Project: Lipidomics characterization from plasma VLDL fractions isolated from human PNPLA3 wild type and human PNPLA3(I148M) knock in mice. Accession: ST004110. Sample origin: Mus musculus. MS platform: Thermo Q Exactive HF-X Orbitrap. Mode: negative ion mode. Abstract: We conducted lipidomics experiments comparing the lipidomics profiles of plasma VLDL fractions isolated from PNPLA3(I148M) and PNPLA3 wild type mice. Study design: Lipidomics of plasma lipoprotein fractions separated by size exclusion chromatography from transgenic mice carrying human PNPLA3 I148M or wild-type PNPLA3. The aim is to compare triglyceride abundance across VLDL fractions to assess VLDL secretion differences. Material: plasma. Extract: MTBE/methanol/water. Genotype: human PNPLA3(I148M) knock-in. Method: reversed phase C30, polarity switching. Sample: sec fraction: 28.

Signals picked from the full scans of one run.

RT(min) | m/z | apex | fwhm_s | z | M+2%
13.91 | 224.9760 | 1.5e5 | 60 | - | -
13.91 | 219.9055 | 9.3e4 | 7 | - | -
13.91 | 718.5405 | 9.0e4 | 8 | - | -
13.91 | 852.9660 | 8.5e4 | 24 | - | -
13.93 | 219.6481 | 2.3e5 | 10 | 2 | -
13.93 | 219.6549 | 1.6e5 | 10 | - | -
13.93 | 219.8989 | 1.4e5 | 10 | - | -
13.93 | 815.6031 | 1.3e5 | 22 | - | -
13.93 | 801.6151 | 9.7e4 | 9 | - | -
13.93 | 819.5800 | 9.3e4 | 5 | - | -
13.93 | 325.1846 | 7.9e4 | 16 | - | -
13.94 | 1014.5687 | 2.6e5 | 10 | 1 | -
13.94 | 962.6092 | 1.1e5 | 7 | - | -
13.94 | 471.9430 | 9.4e4 | 57 | - | -
13.94 | 341.1084 | 9.1e4 | 28 | - | -
13.94 | 710.6507 | 9.0e4 | 10 | - | -
13.94 | 731.6239 | 8.2e4 | 28 | - | -
13.94 | 794.9536 | 8.0e4 | 18 | - | -
13.96 | 846.5501 | 2.5e5 | 8 | 1 | -
13.97 | 424.9340 | 9.4e4 | 50 | - | -
13.98 | 329.1584 | 1.2e5 | 61 | - | -
13.98 | 541.4842 | 7.8e4 | 6 | - | -
14.00 | 542.8556 | 1.6e5 | 50 | - | -
14.00 | 285.9092 | 1.0e5 | 14 | - | -
14.00 | 385.1348 | 9.5e4 | 28 | - | -
14.00 | 231.1101 | 8.1e4 | 18 | - | -
14.01 | 872.6086 | 9.0e4 | 10 | - | -
14.03 | 555.4988 | 1.4e5 | 15 | - | -
14.03 | 229.0374 | 9.1e4 | 4 | - | -
14.03 | 469.9457 | 8.2e4 | 16 | - | -
14.03 | 483.9613 | 7.9e4 | 10 | - | -
14.04 | 249.0406 | 2.4e5 | 6 | - | -
14.04 | 574.8196 | 1.4e5 | 17 | - | -
14.04 | 844.9488 | 1.3e5 | 55 | - | -
14.04 | 422.9367 | 1.1e5 | 49 | - | -
14.06 | 794.5497 | 3.7e5 | 10 | 1 | 36
14.06 | 244.1136 | 3.0e5 | 52 | - | -
14.06 | 201.3949 | 2.9e5 | 10 | - | -
14.06 | 201.4009 | 1.9e5 | 10 | - | -
14.06 | 480.9610 | 1.6e5 | 51 | - | -
14.06 | 745.5596 | 1.6e5 | 11 | 1 | -
14.06 | 250.9807 | 1.3e5 | 103 | - | -
14.06 | 918.5570 | 1.2e5 | 13 | - | -
14.06 | 504.8775 | 1.2e5 | 53 | - | -
14.06 | 570.8258 | 9.9e4 | 17 | - | -
14.07 | 887.5904 | 3.0e5 | 10 | - | -
14.07 | 934.5378 | 2.4e5 | 12 | 1 | 33
14.07 | 804.1586 | 2.0e5 | 4 | 3 | -
14.07 | 1008.5452 | 1.8e5 | 22 | - | -
14.07 | 750.5455 | 1.5e5 | 11 | - | -
14.07 | 805.0162 | 1.4e5 | 3 | 1 | -
14.07 | 248.7295 | 1.4e5 | 13 | - | -
14.07 | 262.1239 | 1.2e5 | 24 | - | -
14.07 | 519.9194 | 1.2e5 | 18 | - | -
14.07 | 748.5302 | 8.8e4 | 6 | - | -
14.07 | 303.1317 | 8.3e4 | 5 | - | -
14.07 | 888.5432 | 8.2e4 | 8 | - | -
14.07 | 375.1645 | 7.8e4 | 42 | - | -
14.09 | 821.5689 | 1.2e5 | 12 | - | -
14.10 | 224.9805 | 1.3e5 | 14 | - | -
14.10 | 244.1068 | 8.5e4 | 52 | - | -
14.12 | 888.5929 | 1.8e5 | 10 | - | -
14.12 | 1002.5231 | 1.2e5 | 12 | - | -
14.12 | 375.1524 | 1.1e5 | 17 | - | -
14.12 | 995.5058 | 9.6e4 | 7 | - | -
14.12 | 528.4705 | 7.9e4 | 7 | - | -
14.13 | 656.8235 | 1.2e5 | 13 | - | -
14.13 | 488.9494 | 9.9e4 | 19 | - | -
14.13 | 871.5715 | 9.7e4 | 4 | - | -
14.13 | 576.8823 | 9.6e4 | 10 | - | -
14.13 | 553.8806 | 9.4e4 | 10 | - | -
14.14 | 842.5931 | 2.1e5 | 12 | - | -
14.16 | 955.5762 | 1.2e5 | 11 | - | -
14.16 | 804.1760 | 1.1e5 | 5 | - | -
14.16 | 1009.5503 | 9.8e4 | 20 | - | -
14.17 | 760.5298 | 1.5e5 | 5 | - | -
14.19 | 249.0063 | 2.8e5 | 45 | - | -
14.19 | 898.5817 | 2.7e5 | 10 | - | -
14.19 | 358.8993 | 1.9e5 | 7 | - | -
14.19 | 562.8745 | 1.7e5 | 7 | - | -
14.19 | 310.9312 | 8.8e4 | 25 | - | -
14.19 | 296.9819 | 8.8e4 | 6 | - | -
14.19 | 642.8067 | 8.5e4 | 11 | - | -
14.19 | 339.9048 | 8.1e4 | 9 | - | -
14.20 | 312.0430 | 2.3e5 | 7 | - | -
14.20 | 316.9487 | 1.0e5 | 9 | - | -
14.20 | 540.9240 | 8.7e4 | 27 | - | -
14.20 | 616.8711 | 8.4e4 | 8 | - | -
14.22 | 383.0802 | 2.7e5 | 8 | - | -
14.22 | 350.8679 | 1.4e5 | 3 | - | -
14.22 | 263.9855 | 1.1e5 | 18 | - | -
14.22 | 640.8103 | 8.1e4 | 11 | - | -
14.22 | 827.5656 | 7.8e4 | 12 | - | -
14.23 | 425.4008 | 1.5e5 | 47 | - | -
14.23 | 550.9456 | 1.5e5 | 23 | - | -
14.23 | 858.5289 | 1.4e5 | 5 | - | -
14.23 | 777.6360 | 9.6e4 | 26 | - | -
14.23 | 257.9396 | 9.2e4 | 22 | - | -
14.23 | 583.5305 | 8.0e4 | 31 | - | -
14.25 | 793.6310 | 2.3e5 | 37 | - | -
14.25 | 913.5839 | 1.8e5 | 6 | - | -
14.25 | 690.9561 | 1.6e5 | 52 | - | -
14.25 | 772.9595 | 1.5e5 | 49 | - | -
14.25 | 472.9107 | 1.4e5 | 46 | - | -
14.25 | 503.9072 | 1.1e5 | 53 | - | -
14.25 | 770.5713 | 9.9e4 | 3 | - | -
14.25 | 701.5859 | 9.9e4 | 33 | - | -
14.25 | 232.9319 | 9.9e4 | 39 | - | -
14.25 | 341.1085 | 9.4e4 | 23 | - | -
14.26 | 726.5462 | 8.5e4 | 6 | - | -
14.28 | 458.8950 | 2.6e5 | 49 | - | -
14.28 | 700.5304 | 2.2e5 | 7 | - | -
14.28 | 534.8674 | 1.3e5 | 27 | - | -
14.28 | 540.8350 | 1.0e5 | 32 | - | -
14.28 | 530.9349 | 9.8e4 | 32 | - | -
14.29 | 770.9621 | 2.2e5 | 50 | - | -
14.29 | 490.8589 | 1.8e5 | 14 | - | -
14.29 | 854.1479 | 1.4e5 | 10 | 1 | -
14.29 | 236.1056 | 1.1e5 | 60 | - | -
14.29 | 454.9007 | 9.7e4 | 33 | - | -
14.29 | 331.1131 | 9.2e4 | 30 | - | -
14.29 | 871.5839 | 8.8e4 | 13 | - | -
14.29 | 1036.5613 | 7.8e4 | 5 | - | -
14.30 | 725.6431 | 3.9e5 | 14 | 1 | -
14.30 | 990.5686 | 3.5e5 | 13 | - | -
14.30 | 482.9580 | 3.3e5 | 33 | - | -
14.30 | 486.9524 | 1.8e5 | 50 | - | -
14.30 | 506.8724 | 1.4e5 | 16 | - | -
14.30 | 532.9318 | 1.4e5 | 15 | - | -
14.30 | 968.5739 | 1.4e5 | 13 | - | -
14.30 | 216.1179 | 1.2e5 | 27 | - | -
14.32 | 550.8802 | 3.6e5 | 51 | - | -
14.32 | 213.6546 | 3.6e5 | 10 | 2 | -
14.32 | 844.5657 | 3.6e5 | 10 | 1 | 38
14.32 | 484.9551 | 3.3e5 | 51 | - | -
14.32 | 536.8643 | 3.2e5 | 50 | - | -
14.32 | 937.6064 | 2.8e5 | 11 | 1 | -
14.32 | 213.8989 | 2.8e5 | 10 | - | -
14.32 | 500.9067 | 2.5e5 | 50 | - | -
14.32 | 514.9219 | 2.4e5 | 49 | - | -
14.32 | 527.4674 | 2.2e5 | 39 | - | -
14.32 | 588.8356 | 2.1e5 | 14 | - | -
14.32 | 253.1447 | 2.1e5 | 32 | - | -
14.32 | 213.9055 | 2.0e5 | 10 | - | -
14.32 | 586.8383 | 1.9e5 | 27 | - | -
14.32 | 709.6481 | 1.7e5 | 31 | 1 | -
14.32 | 855.0634 | 1.6e5 | 9 | 1 | -
14.32 | 548.8833 | 1.5e5 | 31 | - | -
14.32 | 239.1294 | 8.3e4 | 34 | - | -
14.32 | 371.1690 | 7.8e4 | 25 | - | -
14.33 | 456.8980 | 2.1e5 | 50 | - | -
14.33 | 499.4362 | 1.8e5 | 34 | 1 | -
14.33 | 470.9135 | 1.7e5 | 10 | - | -
14.33 | 460.8922 | 1.7e5 | 34 | - | -
14.33 | 209.1543 | 1.5e5 | 53 | - | -
14.33 | 1058.5559 | 1.4e5 | 11 | 1 | -
14.33 | 494.8532 | 1.4e5 | 33 | - | -
14.33 | 411.3852 | 1.3e5 | 53 | - | -
14.33 | 294.1795 | 1.3e5 | 38 | - | -
14.33 | 572.8224 | 1.3e5 | 15 | - | -
14.33 | 474.9077 | 1.1e5 | 49 | - | -
14.33 | 566.8928 | 1.1e5 | 35 | - | -
14.33 | 1005.5925 | 9.5e4 | 10 | - | -
14.33 | 912.5523 | 8.1e4 | 12 | - | -
14.35 | 984.5525 | 2.5e5 | 10 | 1 | -
14.35 | 556.8713 | 2.0e5 | 33 | - | -
14.35 | 492.8564 | 1.9e5 | 36 | - | -
14.35 | 522.9102 | 1.7e5 | 49 | - | -
14.35 | 581.5275 | 1.6e5 | 15 | - | -
14.35 | 508.8691 | 1.4e5 | 32 | - | -
14.35 | 225.8970 | 1.2e5 | 10 | - | -
14.35 | 1045.5206 | 1.0e5 | 6 | - | -
14.35 | 434.9807 | 1.0e5 | 33 | - | -
14.35 | 1052.5397 | 9.2e4 | 11 | - | -
14.35 | 496.8507 | 7.9e4 | 19 | - | -
14.35 | 221.1543 | 7.9e4 | 16 | - | -
14.36 | 991.5713 | 2.5e5 | 12 | - | -
14.36 | 224.9794 | 1.3e5 | 17 | - | -
14.36 | 794.6340 | 1.1e5 | 50 | - | -
14.36 | 551.8831 | 9.8e4 | 9 | - | -
14.36 | 304.1268 | 9.6e4 | 27 | - | -
14.36 | 343.1743 | 9.6e4 | 43 | - | -
14.36 | 350.8681 | 8.7e4 | 5 | - | -
14.36 | 276.1038 | 8.4e4 | 15 | - | -
14.36 | 399.1501 | 8.4e4 | 10 | - | -
14.38 | 794.5719 | 2.6e5 | 10 | - | -
14.38 | 688.9588 | 2.5e5 | 54 | - | -
14.38 | 249.0019 | 2.4e5 | 54 | - | -
14.38 | 731.6232 | 9.7e4 | 23 | - | -
14.38 | 969.5766 | 8.0e4 | 5 | - | -
14.41 | 248.9538 | 3.4e5 | 24 | - | -
14.41 | 560.8764 | 3.1e5 | 7 | - | -
14.41 | 716.5254 | 2.7e5 | 9 | 1 | -
14.41 | 439.4163 | 2.1e5 | 80 | - | -
14.41 | 299.9193 | 1.6e5 | 12 | - | -
14.41 | 236.9297 | 1.3e5 | 31 | - | -
14.41 | 287.0696 | 1.2e5 | 69 | - | -
14.41 | 649.5149 | 8.9e4 | 5 | - | -
14.41 | 239.0595 | 8.6e4 | 5 | - | -
14.42 | 226.9786 | 3.5e5 | 10 | - | -
